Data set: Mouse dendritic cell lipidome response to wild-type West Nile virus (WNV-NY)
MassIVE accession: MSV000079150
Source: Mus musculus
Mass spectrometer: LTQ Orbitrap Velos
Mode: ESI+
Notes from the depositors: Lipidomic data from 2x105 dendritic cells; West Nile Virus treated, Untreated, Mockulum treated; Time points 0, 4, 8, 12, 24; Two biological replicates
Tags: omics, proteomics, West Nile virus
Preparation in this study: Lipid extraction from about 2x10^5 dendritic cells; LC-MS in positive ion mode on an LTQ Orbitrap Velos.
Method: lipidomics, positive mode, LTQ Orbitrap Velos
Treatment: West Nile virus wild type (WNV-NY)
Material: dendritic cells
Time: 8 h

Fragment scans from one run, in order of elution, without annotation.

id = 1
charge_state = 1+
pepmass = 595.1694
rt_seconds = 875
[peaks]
595.1686 / 100
117.0113 / 69
407.0099 / 51
565.1572 / 8
147.1184 / 7
509.0949 / 6
393.0905 / 5
539.1048 / 4
376.9984 / 3
295.1122 / 3
189.1658 / 3
239.0495 / 2
449.1547 / 2
147.0221 / 2
481.1800 / 2
502.1081 / 2
108.0456 / 2
260.9951 / 1
337.0262 / 1
163.0166 / 1
133.1024 / 1
$$$$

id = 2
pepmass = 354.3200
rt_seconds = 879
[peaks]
103.0699 / 100
337.2178 / 59
175.0494 / 57
267.0034 / 33
336.2596 / 32
318.2610 / 14
291.2095 / 8
284.9366 / 7
309.2473 / 7
322.1137 / 7
282.2461 / 7
326.2778 / 6
296.1653 / 6
318.9975 / 4
295.2695 / 4
280.9936 / 3
274.2654 / 3
139.1219 / 3
312.2262 / 3
276.9442 / 3
163.1296 / 2
325.0924 / 2
316.3721 / 2
154.0966 / 2
264.2659 / 2
171.1134 / 2
311.3564 / 2
164.1240 / 2
$$$$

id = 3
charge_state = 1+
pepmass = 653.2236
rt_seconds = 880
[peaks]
636.6108 / 100
635.5319 / 89
634.8062 / 83
631.2403 / 30
487.0452 / 27
582.3337 / 24
597.2374 / 22
183.7817 / 21
607.5879 / 20
617.3256 / 17
589.5270 / 17
644.3778 / 17
339.0827 / 16
525.3579 / 15
584.4259 / 15
571.5160 / 15
377.0469 / 14
483.4043 / 13
355.2602 / 13
622.4592 / 13
613.3292 / 13
309.3001 / 13
280.0938 / 13
574.9262 / 12
569.7235 / 12
508.4741 / 10
577.5715 / 10
523.4666 / 10
$$$$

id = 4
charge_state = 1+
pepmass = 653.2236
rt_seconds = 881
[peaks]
635.2808 / 100
636.3440 / 34
634.1790 / 16
597.2637 / 14
609.3459 / 11
646.6984 / 11
184.1588 / 11
428.3006 / 8
644.1302 / 8
604.2937 / 7
595.3922 / 6
473.0394 / 6
577.7039 / 6
499.2306 / 6
596.0072 / 5
547.3529 / 5
546.3331 / 5
550.2236 / 5
540.4988 / 5
533.4564 / 5
354.2729 / 5
637.9147 / 5
567.9391 / 4
643.4853 / 4
386.1543 / 4
295.2845 / 4
572.2963 / 4
563.2602 / 4
$$$$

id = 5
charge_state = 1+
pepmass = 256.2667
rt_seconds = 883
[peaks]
238.1945 / 100
228.2705 / 85
206.2320 / 36
239.2109 / 34
196.2297 / 33
200.2440 / 26
220.2772 / 19
178.2137 / 17
214.0331 / 14
211.2194 / 13
168.1815 / 12
171.9724 / 11
228.8892 / 9
212.1055 / 9
195.2232 / 8
221.2612 / 7
196.8898 / 7
99.0724 / 5
226.2665 / 5
125.1656 / 5
124.1314 / 5
155.1684 / 4
171.1443 / 4
135.1503 / 4
188.9797 / 4
198.2332 / 4
169.2015 / 4
150.0838 / 3
$$$$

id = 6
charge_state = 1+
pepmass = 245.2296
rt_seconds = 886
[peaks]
161.1241 / 100
175.1698 / 91
189.1902 / 77
147.1325 / 66
217.2099 / 37
135.1178 / 33
149.1661 / 30
133.1052 / 30
203.2508 / 29
163.1627 / 28
227.0732 / 17
119.1360 / 14
95.1143 / 9
177.1172 / 8
137.1671 / 7
171.1134 / 6
105.1234 / 5
228.1914 / 5
223.0999 / 5
189.8073 / 4
236.1897 / 4
185.9857 / 3
165.1590 / 3
145.1340 / 3
147.8640 / 3
107.0123 / 2
159.1435 / 2
185.1356 / 2
$$$$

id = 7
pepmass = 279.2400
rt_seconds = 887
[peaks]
261.2360 / 100
127.1253 / 43
243.2045 / 29
135.1073 / 25
153.1795 / 19
205.0958 / 13
262.2886 / 13
149.0693 / 10
123.1556 / 10
233.2565 / 9
137.1479 / 9
251.2820 / 6
237.2463 / 6
151.1893 / 5
209.1712 / 5
119.1090 / 5
121.1481 / 4
221.2327 / 4
195.1761 / 4
177.1563 / 4
173.1884 / 3
167.2070 / 3
219.2513 / 3
247.1821 / 3
181.2200 / 3
263.2255 / 2
99.1372 / 2
145.1455 / 2
$$$$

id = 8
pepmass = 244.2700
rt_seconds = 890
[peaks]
175.1983 / 100
226.2620 / 85
161.2104 / 83
189.2297 / 45
163.1736 / 41
184.1676 / 39
105.1456 / 36
147.0630 / 27
133.1720 / 25
172.2122 / 11
138.0992 / 11
69.0837 / 11
203.2363 / 10
81.1091 / 10
186.2298 / 9
230.1756 / 8
176.1512 / 8
217.0850 / 7
134.1473 / 7
152.0752 / 5
$$$$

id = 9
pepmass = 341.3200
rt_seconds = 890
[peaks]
324.9890 / 100
93.0424 / 41
136.0478 / 40
323.1979 / 38
200.2320 / 38
181.8970 / 35
155.1457 / 35
$$$$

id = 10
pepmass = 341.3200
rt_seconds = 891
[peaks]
296.2380 / 100
323.3279 / 59
281.2854 / 35
324.3931 / 29
325.1826 / 14
297.2960 / 13
326.0785 / 11
333.1794 / 11
285.2826 / 9
257.2745 / 9
283.2538 / 8
229.1600 / 8
225.1575 / 7
193.1646 / 7
313.0115 / 6
284.2162 / 6
111.1047 / 6
137.1749 / 6
314.2149 / 6
336.0303 / 5
278.3473 / 4
212.1069 / 4
157.0771 / 4
299.1965 / 4
277.1907 / 4
259.2828 / 4
271.3188 / 4
219.1962 / 4
$$$$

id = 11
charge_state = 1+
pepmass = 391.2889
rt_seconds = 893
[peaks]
279.1165 / 100
149.0133 / 89
113.1377 / 37
166.9786 / 24
261.1476 / 15
71.0827 / 15
373.3820 / 10
374.2440 / 3
331.2324 / 2
346.3717 / 2
359.2948 / 2
382.8460 / 1
340.1964 / 1
355.0802 / 1
277.1808 / 1
$$$$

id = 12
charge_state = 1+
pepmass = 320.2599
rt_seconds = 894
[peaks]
302.1694 / 100
303.2278 / 50
197.1288 / 42
263.8513 / 20
257.2835 / 18
306.7693 / 16
104.9291 / 16
311.1829 / 12
121.1481 / 11
274.3279 / 11
239.1159 / 10
206.2031 / 10
246.1967 / 9
214.1414 / 7
275.2432 / 7
173.0743 / 6
260.0374 / 5
208.9656 / 5
151.1153 / 5
192.1423 / 5
187.0638 / 4
136.0712 / 4
305.3723 / 4
304.0411 / 3
152.1447 / 3
163.1440 / 3
$$$$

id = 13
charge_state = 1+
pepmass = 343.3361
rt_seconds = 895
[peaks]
280.2605 / 100
313.0385 / 15
243.0815 / 10
325.3073 / 9
281.1039 / 3
299.2108 / 2
231.0588 / 1
298.3264 / 1
273.2178 / 1
240.9470 / 1
311.3235 / 1
$$$$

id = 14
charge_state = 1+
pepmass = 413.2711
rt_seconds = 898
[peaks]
395.2890 / 100
301.1719 / 91
404.4743 / 38
396.3151 / 28
385.1753 / 25
353.2352 / 21
273.1376 / 16
367.0788 / 16
369.7624 / 14
377.2562 / 13
225.0281 / 13
339.2694 / 13
212.0284 / 11
141.0335 / 11
329.3651 / 11
185.0505 / 11
302.1831 / 10
313.2394 / 10
324.1884 / 10
331.3440 / 9
94.0047 / 8
255.2594 / 7
315.1710 / 7
337.4057 / 7
147.0620 / 6
247.7819 / 6
237.0926 / 6
322.8308 / 6
$$$$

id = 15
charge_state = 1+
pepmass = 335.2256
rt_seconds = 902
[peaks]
317.2075 / 100
205.0190 / 65
223.1506 / 47
149.0521 / 35
195.1290 / 34
279.1773 / 30
326.8044 / 28
277.2251 / 22
113.0608 / 22
318.2148 / 21
261.1891 / 20
275.0905 / 15
247.2591 / 14
291.1897 / 13
269.3057 / 12
299.2774 / 11
207.1102 / 10
293.1432 / 10
203.9656 / 9
223.8640 / 9
289.1490 / 9
219.1042 / 8
290.3602 / 8
221.1964 / 8
220.1984 / 8
139.1252 / 8
250.2542 / 7
239.2801 / 7
$$$$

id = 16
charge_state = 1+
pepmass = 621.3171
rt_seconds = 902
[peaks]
621.3157 / 100
509.1906 / 27
433.1583 / 24
271.2081 / 20
279.1171 / 19
335.1805 / 14
215.1448 / 11
453.1262 / 10
223.0538 / 10
565.2587 / 4
377.0955 / 3
193.0446 / 3
147.1178 / 3
243.1751 / 2
406.0800 / 2
410.1509 / 2
241.1997 / 2
331.3739 / 2
$$$$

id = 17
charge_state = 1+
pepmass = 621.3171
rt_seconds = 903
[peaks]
565.2309 / 100
509.1795 / 38
335.2470 / 16
271.1166 / 14
433.1408 / 13
603.4054 / 7
241.1851 / 5
279.1422 / 5
453.2422 / 4
434.2262 / 4
613.5719 / 3
159.0479 / 2
215.1214 / 2
599.7483 / 2
566.3944 / 2
397.0739 / 2
576.9959 / 2
589.1915 / 2
560.1528 / 2
377.1505 / 2
561.4442 / 2
243.0912 / 2
557.8543 / 1
612.4297 / 1
445.2726 / 1
563.5186 / 1
253.2039 / 1
549.4207 / 1
$$$$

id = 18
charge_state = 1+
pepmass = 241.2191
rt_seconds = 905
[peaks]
223.1871 / 100
209.1573 / 46
205.1639 / 40
213.1579 / 25
191.2032 / 13
135.0379 / 12
195.2311 / 8
153.1646 / 8
149.1465 / 7
199.1708 / 6
159.1368 / 6
181.2134 / 6
169.1866 / 5
139.1166 / 5
113.0827 / 4
163.2141 / 4
111.1225 / 3
224.1335 / 3
127.0168 / 3
180.2170 / 3
145.1282 / 2
173.1177 / 2
182.0328 / 2
114.0841 / 2
177.1982 / 2
165.0915 / 2
211.2373 / 2
129.0384 / 2
$$$$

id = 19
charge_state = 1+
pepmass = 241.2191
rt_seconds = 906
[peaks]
223.1562 / 100
205.1712 / 48
209.2309 / 36
149.1649 / 10
213.2099 / 10
185.2009 / 8
224.1497 / 8
163.1699 / 7
181.1753 / 5
206.0551 / 5
141.1425 / 5
130.0969 / 3
84.9105 / 3
113.1305 / 3
199.1362 / 3
153.1473 / 3
187.1350 / 2
166.8721 / 2
140.1501 / 2
128.8726 / 2
69.0600 / 2
172.8324 / 2
97.0906 / 2
107.1135 / 1
145.1374 / 1
221.1678 / 1
212.0162 / 1
81.0845 / 1
$$$$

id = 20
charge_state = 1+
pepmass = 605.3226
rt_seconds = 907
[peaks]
335.2281 / 100
549.2793 / 65
271.1740 / 36
279.1074 / 30
493.3174 / 18
297.1036 / 13
215.2009 / 11
588.5958 / 11
241.2060 / 11
587.1854 / 10
437.2249 / 8
596.6835 / 7
223.1303 / 7
243.2263 / 6
373.2296 / 5
159.1320 / 5
213.1928 / 4
343.0201 / 4
542.4604 / 3
545.4546 / 3
353.3149 / 3
570.3693 / 2
583.5447 / 2
399.2092 / 2
530.5365 / 2
283.1367 / 2
574.2903 / 2
569.5511 / 2
$$$$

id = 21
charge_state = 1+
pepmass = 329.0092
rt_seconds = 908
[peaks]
98.9853 / 100
174.9939 / 16
176.9910 / 8
268.2664 / 7
187.1137 / 4
252.9998 / 2
195.0387 / 2
269.1914 / 1
$$$$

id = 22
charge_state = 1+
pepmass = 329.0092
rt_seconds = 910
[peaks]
252.9467 / 100
250.9516 / 43
311.1295 / 12
174.8843 / 10
268.2583 / 6
187.0426 / 4
176.9139 / 3
269.1823 / 3
253.7803 / 2
284.2123 / 2
312.1413 / 1
229.1498 / 1
319.7752 / 1
$$$$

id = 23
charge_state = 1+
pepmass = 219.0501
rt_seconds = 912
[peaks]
140.9646 / 100
163.1366 / 18
159.0945 / 17
201.2157 / 16
178.0158 / 14
77.0558 / 13
177.1208 / 13
149.1157 / 11
191.1458 / 8
135.1429 / 8
120.9817 / 7
145.0849 / 5
97.0643 / 4
136.9421 / 4
141.9546 / 3
173.0431 / 3
183.2238 / 2
99.1070 / 2
$$$$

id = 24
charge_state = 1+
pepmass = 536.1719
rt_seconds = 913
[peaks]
299.0649 / 100
415.0408 / 45
149.0464 / 45
281.0541 / 45
167.0572 / 22
344.9806 / 18
359.0319 / 17
221.0858 / 8
223.0664 / 7
341.0212 / 7
239.0964 / 6
503.1195 / 4
225.0452 / 4
325.2790 / 2
355.0720 / 2
341.8656 / 2
487.0809 / 2
251.7737 / 2
326.9708 / 2
121.8765 / 2
207.7735 / 1
120.8379 / 1
140.1204 / 1
329.0972 / 1
$$$$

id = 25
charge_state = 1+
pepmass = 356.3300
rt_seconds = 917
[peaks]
286.0133 / 100
285.0132 / 48
287.0100 / 46
245.0806 / 19
108.0455 / 18
318.2430 / 11
326.0406 / 10
283.0601 / 8
111.0791 / 8
116.8912 / 8
209.1347 / 7
96.9703 / 7
$$$$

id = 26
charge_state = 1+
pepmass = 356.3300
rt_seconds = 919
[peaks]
338.2400 / 100
339.1904 / 47
310.7132 / 29
267.9808 / 28
269.0352 / 27
267.0279 / 27
311.3364 / 25
296.1918 / 21
340.1327 / 19
284.2169 / 17
321.9984 / 12
326.1185 / 12
255.2476 / 11
256.2612 / 10
286.9431 / 9
325.1849 / 9
321.2060 / 9
238.1873 / 8
155.1839 / 8
282.7968 / 6
245.1399 / 6
285.0042 / 5
247.9483 / 5
327.1707 / 5
163.0293 / 5
103.1324 / 4
199.1245 / 4
231.2586 / 3
$$$$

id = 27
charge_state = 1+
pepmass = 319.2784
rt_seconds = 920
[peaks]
301.1106 / 100
151.1223 / 37
273.1891 / 29
133.0904 / 16
302.2666 / 10
283.2653 / 10
275.0693 / 9
274.2251 / 9
259.2491 / 8
201.0860 / 8
269.2481 / 7
215.2572 / 6
189.1219 / 6
305.7413 / 6
255.2712 / 5
261.1983 / 5
237.0780 / 5
263.2841 / 4
222.1505 / 4
208.8532 / 4
244.1079 / 3
137.1310 / 3
127.1532 / 3
195.0886 / 3
287.1469 / 2
260.1072 / 2
291.3409 / 2
135.1076 / 2
$$$$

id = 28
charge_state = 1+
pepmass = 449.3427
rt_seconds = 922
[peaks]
393.2198 / 100
431.3809 / 84
432.2547 / 51
440.8298 / 43
179.1234 / 37
389.2973 / 32
433.1558 / 32
444.2356 / 26
403.2369 / 23
405.2114 / 22
407.3605 / 19
286.2600 / 17
375.4604 / 16
369.2987 / 15
337.6745 / 15
395.4109 / 13
394.1103 / 13
335.2931 / 12
413.8844 / 12
320.1873 / 11
404.3719 / 11
351.1175 / 11
250.2169 / 10
318.8134 / 10
109.1441 / 10
336.3278 / 10
199.0617 / 10
291.1075 / 10
$$$$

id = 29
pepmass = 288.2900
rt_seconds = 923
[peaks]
270.2962 / 100
256.1565 / 36
271.3020 / 30
255.2296 / 26
246.2825 / 26
230.2057 / 16
225.1085 / 15
243.2287 / 14
232.1605 / 13
178.0483 / 13
272.7766 / 11
253.1277 / 10
246.9688 / 9
149.0711 / 9
163.0044 / 8
244.1539 / 8
168.2079 / 8
190.0733 / 8
245.2625 / 7
235.0831 / 7
200.0918 / 6
177.1722 / 6
257.0630 / 6
110.1447 / 5
188.9897 / 5
199.1773 / 5
170.0926 / 5
150.0815 / 4
$$$$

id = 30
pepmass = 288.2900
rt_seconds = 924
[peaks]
106.0741 / 100
270.1855 / 97
227.2002 / 69
256.1853 / 61
271.1443 / 45
178.0447 / 35
246.2233 / 30
243.2530 / 22
224.9616 / 21
226.1451 / 14
188.9836 / 14
177.1403 / 12
228.1509 / 12
187.0667 / 9
229.1476 / 9
245.1605 / 8
173.1078 / 7
255.2999 / 7
201.2010 / 7
261.2543 / 6
247.8981 / 6
124.9973 / 6
260.2021 / 6
274.3340 / 6
217.2162 / 5
190.1927 / 5
206.1025 / 4
212.0235 / 4
$$$$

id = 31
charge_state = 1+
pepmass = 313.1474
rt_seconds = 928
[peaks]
205.0250 / 100
295.2388 / 88
148.9650 / 54
267.2696 / 46
172.2144 / 24
239.2113 / 23
257.2527 / 20
91.1036 / 18
253.1176 / 16
271.2565 / 15
183.0299 / 12
240.8169 / 12
281.2577 / 11
243.1914 / 9
268.2736 / 9
282.2039 / 9
225.1329 / 8
171.0649 / 8
235.2796 / 6
207.1063 / 6
278.1963 / 5
213.1720 / 5
263.3022 / 5
193.1933 / 5
165.1252 / 4
178.8957 / 4
296.3638 / 4
255.1736 / 4
$$$$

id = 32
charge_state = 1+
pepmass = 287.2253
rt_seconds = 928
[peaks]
177.0694 / 100
245.2695 / 9
244.2660 / 7
224.9682 / 5
97.0060 / 5
160.9781 / 4
125.0012 / 4
98.9852 / 3
162.9753 / 3
111.0217 / 2
269.1929 / 2
222.9712 / 2
99.0816 / 2
269.2692 / 1
135.0220 / 1
$$$$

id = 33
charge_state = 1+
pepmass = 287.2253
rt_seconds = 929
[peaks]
177.0473 / 100
255.1154 / 97
269.1869 / 64
245.2204 / 56
227.2177 / 19
244.2241 / 11
189.1595 / 10
224.9964 / 9
270.2968 / 9
259.2431 / 9
217.1682 / 7
231.2733 / 7
187.0247 / 6
213.1593 / 6
223.0885 / 5
241.3012 / 4
215.1945 / 4
160.9973 / 4
229.1698 / 3
178.1751 / 3
143.1148 / 3
157.1546 / 3
278.3246 / 3
99.0070 / 3
191.2007 / 3
175.1060 / 3
201.1762 / 3
198.9446 / 3
$$$$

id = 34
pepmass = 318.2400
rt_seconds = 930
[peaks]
300.1449 / 100
301.1538 / 79
272.1982 / 26
302.3553 / 12
216.2149 / 12
273.2561 / 11
283.1909 / 10
197.8117 / 9
288.1423 / 8
257.2045 / 8
165.2114 / 8
291.2308 / 7
268.3202 / 7
161.0418 / 6
274.2986 / 6
109.0995 / 6
230.2200 / 6
275.2411 / 6
192.2339 / 6
277.0116 / 5
255.1956 / 4
234.1915 / 4
218.1678 / 4
197.1668 / 4
174.0047 / 3
270.2667 / 3
176.0608 / 3
208.8698 / 3
$$$$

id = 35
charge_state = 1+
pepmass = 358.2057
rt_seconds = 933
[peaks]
313.1675 / 100
341.3065 / 11
340.2405 / 11
191.1535 / 9
326.3387 / 2
209.2371 / 2
317.2543 / 2
298.2328 / 1
288.0221 / 1
139.0429 / 1
$$$$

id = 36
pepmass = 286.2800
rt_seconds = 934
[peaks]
244.2337 / 100
268.2951 / 48
177.0773 / 28
269.2308 / 20
276.9943 / 7
226.1040 / 7
254.3193 / 4
224.9843 / 4
277.8558 / 3
245.2440 / 2
251.2332 / 2
243.2306 / 2
223.1703 / 2
231.0700 / 1
266.2924 / 1
125.0115 / 1
241.2635 / 1
258.3111 / 1
187.1640 / 1
$$$$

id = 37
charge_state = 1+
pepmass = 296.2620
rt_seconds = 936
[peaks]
279.2039 / 100
278.2758 / 13
261.2256 / 11
141.0979 / 5
243.2025 / 4
183.1147 / 3
121.0789 / 3
156.1093 / 2
198.1493 / 2
195.1193 / 2
280.1029 / 2
233.2028 / 1
$$$$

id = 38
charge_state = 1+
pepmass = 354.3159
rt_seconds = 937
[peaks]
103.0840 / 100
175.0433 / 61
336.2586 / 46
337.2068 / 46
266.9737 / 31
338.9510 / 12
318.1617 / 10
309.2909 / 7
313.1660 / 7
269.1721 / 5
282.2481 / 5
288.2235 / 5
312.1412 / 5
291.9906 / 5
220.0971 / 4
295.2461 / 4
263.2614 / 4
230.1061 / 4
325.0508 / 4
310.0190 / 3
297.2212 / 3
322.2359 / 3
302.1997 / 3
156.0217 / 3
267.7035 / 2
209.1806 / 2
319.2512 / 2
182.2141 / 2
$$$$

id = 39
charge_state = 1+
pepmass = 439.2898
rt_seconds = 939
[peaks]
421.3502 / 100
422.4112 / 23
393.3706 / 14
411.4008 / 10
231.1868 / 5
334.2935 / 4
367.2522 / 4
352.2219 / 4
333.2704 / 4
233.1154 / 3
383.2568 / 3
205.0818 / 3
323.3465 / 3
403.4365 / 3
325.1526 / 2
379.2016 / 2
375.3283 / 2
420.2947 / 2
351.3270 / 2
335.3536 / 2
404.3634 / 2
431.0700 / 2
377.3622 / 2
307.2572 / 2
380.3439 / 1
412.4027 / 1
291.2751 / 1
397.1818 / 1
$$$$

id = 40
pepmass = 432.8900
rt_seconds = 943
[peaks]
320.8759 / 100
322.8654 / 71
415.3564 / 29
210.8669 / 13
414.2565 / 11
416.2810 / 11
318.8874 / 10
377.0460 / 8
387.2840 / 6
208.9788 / 6
424.6517 / 5
369.3993 / 5
400.2502 / 4
397.2277 / 4
401.3081 / 3
406.8513 / 3
344.0312 / 3
395.7312 / 3
320.0671 / 3
342.0269 / 2
360.4352 / 2
372.2727 / 2
250.1179 / 2
388.4459 / 2
399.3988 / 2
202.9252 / 2
363.0840 / 2
323.6722 / 2
$$$$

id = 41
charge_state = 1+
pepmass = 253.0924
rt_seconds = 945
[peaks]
235.2614 / 100
193.0813 / 31
211.1450 / 25
207.2595 / 21
197.1479 / 18
175.0380 / 18
217.2379 / 17
177.0650 / 16
221.2111 / 11
183.2371 / 11
137.1482 / 9
195.1440 / 8
179.1615 / 8
99.0276 / 5
141.1049 / 5
159.1770 / 4
229.1759 / 4
203.2536 / 4
157.0945 / 4
127.1316 / 3
169.0984 / 3
155.1686 / 3
243.2206 / 3
191.1023 / 2
129.0820 / 2
89.0888 / 1
163.9257 / 1
196.0978 / 1
$$$$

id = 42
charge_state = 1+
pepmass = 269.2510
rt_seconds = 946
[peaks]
251.1854 / 100
233.1949 / 53
237.2752 / 19
127.1508 / 13
109.1179 / 12
122.9749 / 12
137.1596 / 10
213.1199 / 9
155.1808 / 9
163.1623 / 8
95.0686 / 7
227.1988 / 7
195.0918 / 7
241.1102 / 6
209.1433 / 6
153.1173 / 5
149.1290 / 5
223.2736 / 5
177.1654 / 5
141.1379 / 4
252.1321 / 4
199.1469 / 4
181.2102 / 3
135.1022 / 3
187.2392 / 3
165.1619 / 3
111.1161 / 3
99.0778 / 3
$$$$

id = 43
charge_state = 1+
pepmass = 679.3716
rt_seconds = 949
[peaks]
661.5328 / 100
662.3668 / 29
644.4394 / 28
635.5087 / 22
520.8528 / 20
328.7003 / 17
317.1759 / 17
620.8537 / 17
591.3954 / 15
347.0928 / 14
533.6259 / 14
649.3831 / 14
580.5270 / 13
511.6977 / 13
378.2693 / 13
643.3695 / 12
593.3721 / 12
336.3857 / 12
603.8362 / 12
251.2638 / 12
634.3416 / 10
670.5546 / 10
194.2427 / 10
491.3529 / 9
623.5160 / 8
343.3970 / 8
252.9937 / 8
568.1613 / 8
$$$$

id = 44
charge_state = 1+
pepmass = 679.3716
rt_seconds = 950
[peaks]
661.3298 / 100
662.5289 / 69
595.1332 / 47
668.1627 / 42
622.4025 / 35
593.8828 / 33
621.4855 / 33
648.6470 / 22
514.8683 / 22
605.4391 / 22
649.8932 / 20
507.3998 / 19
531.5568 / 18
657.5835 / 16
311.3795 / 16
643.8997 / 16
670.2681 / 15
607.9298 / 15
215.2054 / 15
477.9475 / 14
423.0370 / 13
449.2603 / 12
177.0457 / 12
364.2049 / 12
591.7006 / 11
643.2932 / 11
403.2913 / 11
341.2800 / 11
$$$$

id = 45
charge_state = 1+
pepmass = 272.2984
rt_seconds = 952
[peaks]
254.1320 / 100
255.1895 / 68
244.2326 / 38
216.1150 / 13
213.0766 / 13
217.1911 / 12
214.1425 / 11
215.1330 / 9
151.0751 / 6
245.1892 / 6
154.0115 / 4
227.1103 / 4
184.0804 / 4
62.0813 / 4
160.9319 / 4
186.8968 / 4
88.1050 / 3
136.1249 / 3
223.0382 / 3
193.0390 / 3
179.0737 / 3
212.0436 / 2
209.1414 / 2
226.1728 / 2
238.9033 / 2
165.0377 / 2
211.1420 / 2
166.1575 / 2
$$$$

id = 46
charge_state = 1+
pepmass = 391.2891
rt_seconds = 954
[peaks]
279.1005 / 100
148.9817 / 92
113.1381 / 24
261.1804 / 19
166.9632 / 15
373.2069 / 15
359.2644 / 6
328.1599 / 4
233.1202 / 4
374.1277 / 3
382.7881 / 3
271.0554 / 3
377.7723 / 3
346.2311 / 2
207.2083 / 2
289.2559 / 2
302.8957 / 2
356.2407 / 2
370.9242 / 2
147.1795 / 2
265.2568 / 2
360.9690 / 2
209.0451 / 1
331.0834 / 1
204.0828 / 1
195.1965 / 1
335.2201 / 1
375.1904 / 1
$$$$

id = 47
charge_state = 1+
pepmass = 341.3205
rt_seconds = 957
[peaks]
296.2965 / 100
323.2592 / 23
251.3132 / 13
281.2462 / 11
295.6844 / 9
285.1824 / 8
299.3421 / 7
324.3898 / 6
305.2934 / 3
278.3465 / 3
269.1743 / 3
313.2661 / 2
331.8482 / 2
283.2167 / 2
227.0971 / 1
311.0902 / 1
282.2827 / 1
129.0982 / 1
309.2801 / 1
277.7146 / 1
$$$$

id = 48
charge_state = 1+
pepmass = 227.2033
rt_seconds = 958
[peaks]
209.1187 / 100
195.1893 / 45
191.2227 / 24
167.0978 / 21
210.1789 / 16
177.1902 / 15
171.1465 / 12
157.1084 / 9
169.0379 / 9
199.1898 / 9
135.1813 / 6
181.2149 / 5
111.0916 / 4
185.1437 / 4
149.0036 / 4
196.0202 / 4
143.0789 / 4
127.0809 / 4
139.1069 / 3
159.1445 / 3
141.0998 / 2
84.9369 / 2
164.1102 / 2
192.2138 / 2
99.0381 / 2
109.0431 / 2
57.0733 / 2
168.0764 / 2
$$$$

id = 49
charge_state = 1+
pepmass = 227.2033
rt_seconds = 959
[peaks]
209.1098 / 100
195.1384 / 42
191.1862 / 32
210.1475 / 20
167.1252 / 18
177.1353 / 14
192.1454 / 12
143.1466 / 9
149.0950 / 9
199.2059 / 6
181.1847 / 6
125.1444 / 4
129.1063 / 3
165.0622 / 3
109.0927 / 2
128.1652 / 2
142.1196 / 2
185.1294 / 2
207.0703 / 2
161.0888 / 2
171.1078 / 2
123.1556 / 2
95.0961 / 1
182.0325 / 1
145.1617 / 1
97.1095 / 1
117.1376 / 1
137.1170 / 1
$$$$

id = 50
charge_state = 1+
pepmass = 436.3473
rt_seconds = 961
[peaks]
391.3851 / 100
418.3447 / 19
324.8464 / 18
323.0183 / 15
419.2315 / 13
373.2393 / 10
323.9853 / 7
376.3118 / 5
381.1807 / 4
352.3006 / 4
378.3148 / 4
400.3823 / 4
388.7449 / 4
417.1706 / 3
377.2241 / 3
363.2481 / 3
416.3717 / 2
393.3688 / 2
299.1837 / 2
365.3527 / 2
307.1782 / 2
414.7696 / 2
113.1391 / 2
383.3522 / 2
379.3719 / 2
265.2035 / 2
261.1074 / 2
408.1017 / 2
$$$$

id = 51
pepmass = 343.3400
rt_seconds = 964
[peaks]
280.2589 / 100
243.0412 / 20
325.2823 / 17
313.0793 / 11
298.2513 / 6
326.2045 / 6
240.2619 / 5
283.3343 / 4
313.9770 / 4
311.3106 / 3
269.2679 / 3
255.3077 / 2
237.2673 / 2
211.2123 / 2
225.2330 / 2
297.1124 / 2
282.2247 / 2
285.1312 / 2
334.6724 / 2
228.1933 / 1
315.2058 / 1
309.3270 / 1
284.2520 / 1
235.1050 / 1
224.1103 / 1
217.2611 / 1
259.2083 / 1
143.0391 / 1
$$$$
